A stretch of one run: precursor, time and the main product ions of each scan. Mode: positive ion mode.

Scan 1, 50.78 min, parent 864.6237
Dominant:
846.883
Major:
522.641 679.764
Minor:
184.137 521.759 539.780 540.763 679.107 684.841 732.797 733.889 806.818 847.956
Trace:
309.355 538.859 541.657 564.278 573.573 596.630 702.777 718.840 765.685 776.710 783.916 805.070 806.098 818.935 845.896

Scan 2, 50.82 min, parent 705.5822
Dominant:
184.073
Major:
185.077
Minor:
186.078
Trace:
125.000

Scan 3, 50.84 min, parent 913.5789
Dominant:
369.279
Major:
184.073 313.253 341.305 653.550
Minor:
171.117 185.132 213.164 215.179 295.241 329.250 387.289
Trace:
95.086 97.101 105.069 145.103 161.132 187.148 199.148 283.020 317.062 331.262 377.733 385.277 435.465 586.487 671.553 780.733

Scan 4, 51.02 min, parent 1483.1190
Dominant:
780.734 963.796
Major:
703.790
Minor:
794.847
Trace:
717.769 725.684 778.831 779.854 883.860 886.950 964.574 1424.506

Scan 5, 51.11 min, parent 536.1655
Dominant:
149.045 299.062
Major:
281.051 344.977
Minor:
167.056 221.084 223.064 225.043 239.095 264.269 326.966 341.018 359.029 415.037
Trace:
147.066 263.256 283.030 355.070

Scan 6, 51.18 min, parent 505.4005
Dominant:
487.500
Minor:
249.304 283.135 298.362 445.501 447.506 449.547 469.654 473.480 477.324 488.441 489.318 497.000
Trace:
225.215 235.210 239.288 253.248 281.204 291.276 319.245 347.272 361.426 389.408 411.331 431.669 435.498 446.495 496.140

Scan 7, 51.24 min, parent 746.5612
Dominant:
184.034
Minor:
185.029 186.076
Trace:
686.588 687.551

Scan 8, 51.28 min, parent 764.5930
Dominant:
623.622
Major:
579.642
Minor:
184.060 577.651 578.670
Trace:
706.677

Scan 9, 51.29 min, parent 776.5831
Dominant:
184.029
Minor:
591.651 635.613 733.424 758.726
Trace:
512.460 577.601 717.650

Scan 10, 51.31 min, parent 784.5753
Dominant:
184.041
Minor:
185.044 207.949 577.621 599.680 686.645 697.595
Trace:
186.014 724.554 725.582

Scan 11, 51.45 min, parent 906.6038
Dominant:
429.150 888.845
Major:
184.057 310.207 355.167 651.635 720.706 821.707 847.780 874.885
Minor:
309.338 341.115 357.338 364.407 577.687 601.673 603.771 639.754 640.624 805.739 808.887 819.466 832.477 844.774 846.702 848.800 870.827 889.854

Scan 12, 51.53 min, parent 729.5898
Dominant:
184.100 669.583
Major:
670.609
Minor:
545.653 546.582 671.677 711.758
Trace:
184.864

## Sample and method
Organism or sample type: Homo sapiens
Instrument: LTQ Orbitrap Velos
Preparation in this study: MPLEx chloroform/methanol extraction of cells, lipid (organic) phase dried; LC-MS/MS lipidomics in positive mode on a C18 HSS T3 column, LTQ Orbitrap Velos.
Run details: method: lipidomics LC-MS/MS, HSST3 column, positive mode; treatment: mock infection (control); material: primary lung fibroblasts; time: 48 h
Study: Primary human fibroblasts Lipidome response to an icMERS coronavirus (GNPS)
